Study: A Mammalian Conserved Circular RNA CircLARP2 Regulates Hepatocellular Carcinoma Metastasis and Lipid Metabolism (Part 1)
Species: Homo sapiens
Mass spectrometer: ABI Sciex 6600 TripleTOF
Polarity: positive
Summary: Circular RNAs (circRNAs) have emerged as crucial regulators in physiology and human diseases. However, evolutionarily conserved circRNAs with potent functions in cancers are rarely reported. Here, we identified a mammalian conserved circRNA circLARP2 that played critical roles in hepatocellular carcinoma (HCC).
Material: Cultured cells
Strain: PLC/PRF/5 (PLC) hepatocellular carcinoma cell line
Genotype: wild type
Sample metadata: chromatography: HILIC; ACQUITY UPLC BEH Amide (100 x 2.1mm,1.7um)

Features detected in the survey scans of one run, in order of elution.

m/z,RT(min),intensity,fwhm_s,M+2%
110.071,5.88,1.0e4,11,-
256.091,5.88,9.3e3,7,-
374.200,5.88,6.5e3,4,-
355.153,5.88,6.3e3,8,-
111.055,5.88,4.7e3,11,-
385.165,5.88,3.5e3,3,-
669.828,5.88,3.5e3,5,-
240.094,5.90,1.4e4,4,-
396.183,5.90,9.3e3,5,-
359.236,5.90,5.9e3,6,-
299.096,5.90,3.9e3,6,-
750.367,5.90,3.9e3,6,-
468.126,5.90,3.9e3,4,-
206.054,5.90,3.6e3,11,-
412.155,5.90,3.3e3,3,-
164.090,5.90,3.1e3,6,-
728.387,5.90,3.1e3,6,-
418.164,5.90,2.9e3,3,-
72.044,5.90,2.5e3,7,-
230.122,5.90,2.2e3,16,-
157.059,5.91,1.4e4,14,-
231.143,5.91,7.6e3,6,-
601.789,5.91,7.5e3,6,-
305.105,5.91,6.6e3,4,-
435.230,5.91,5.5e3,3,-
590.800,5.91,5.0e3,6,-
327.085,5.91,4.6e3,6,-
257.123,5.91,4.4e3,4,-
160.107,5.91,4.0e3,5,-
263.148,5.91,3.6e3,12,-
272.125,5.91,3.5e3,5,-
492.256,5.91,3.4e3,14,-
260.195,5.91,3.2e3,6,-
685.282,5.91,3.1e3,8,-
665.319,5.91,3.0e3,4,-
1035.274,5.91,3.0e3,6,-
696.845,5.91,2.6e3,13,-
754.359,5.91,2.4e3,6,-
1025.434,5.91,2.3e3,7,-
381.077,5.93,1.6e4,4,-
471.203,5.93,7.9e3,7,-
188.175,5.93,5.6e3,22,-
839.465,5.93,4.9e3,5,-
600.377,5.93,4.2e3,5,-
200.102,5.93,3.7e3,7,-
612.778,5.93,3.3e3,4,-
403.227,5.93,3.0e3,7,-
487.177,5.93,2.9e3,7,-
839.258,5.93,2.8e3,3,-
186.072,5.93,2.8e3,8,-
451.173,5.93,2.4e3,4,-
369.209,5.93,2.4e3,8,-
258.144,5.93,2.4e3,6,-
1048.825,5.94,2.0e4,5,-
1054.570,5.94,1.5e4,5,-
1054.313,5.94,1.4e4,4,-
1048.568,5.94,1.3e4,4,-
1055.069,5.94,8.9e3,4,-
1060.064,5.94,7.3e3,4,-
520.753,5.94,6.3e3,4,-
1054.061,5.94,6.0e3,4,-
239.111,5.94,5.7e3,7,-
1059.813,5.94,5.3e3,4,-
264.086,5.94,5.2e3,5,-
509.762,5.94,4.6e3,5,-
1060.562,5.94,4.3e3,4,-
844.054,5.94,4.2e3,3,-
839.655,5.94,4.2e3,3,-
843.857,5.94,4.0e3,4,-
182.090,5.94,3.9e3,3,-
531.750,5.94,3.8e3,3,-
1059.556,5.94,3.4e3,4,-
843.660,5.94,3.3e3,3,-
1018.520,5.94,2.7e3,4,-
839.860,5.94,2.7e3,4,-
1065.306,5.94,2.4e3,3,-
428.736,5.95,4.7e3,3,-
316.221,5.95,4.5e3,5,-
72.080,5.95,4.3e3,18,-
345.222,5.95,3.9e3,7,-
266.075,5.95,3.1e3,4,-
255.083,5.95,3.1e3,5,-
492.759,5.95,2.5e3,14,-
327.048,5.95,2.4e3,8,-
244.092,5.97,8.4e3,5,-
227.138,5.97,4.0e3,6,-
467.221,5.98,3.0e3,6,-
884.400,5.98,2.5e3,8,-
416.257,5.98,2.4e3,7,-
86.059,5.99,1.6e4,7,-
69.033,5.99,6.1e3,7,-
385.252,5.99,5.5e3,11,-
821.878,5.99,2.8e3,5,-
582.266,5.99,2.8e3,16,-
274.186,6.01,9.0e3,7,-
173.091,6.01,7.9e3,5,-
328.109,6.01,3.4e3,8,-
554.771,6.01,2.8e3,4,-
582.273,6.01,2.8e3,7,-
258.109,6.02,1.4e4,4,-
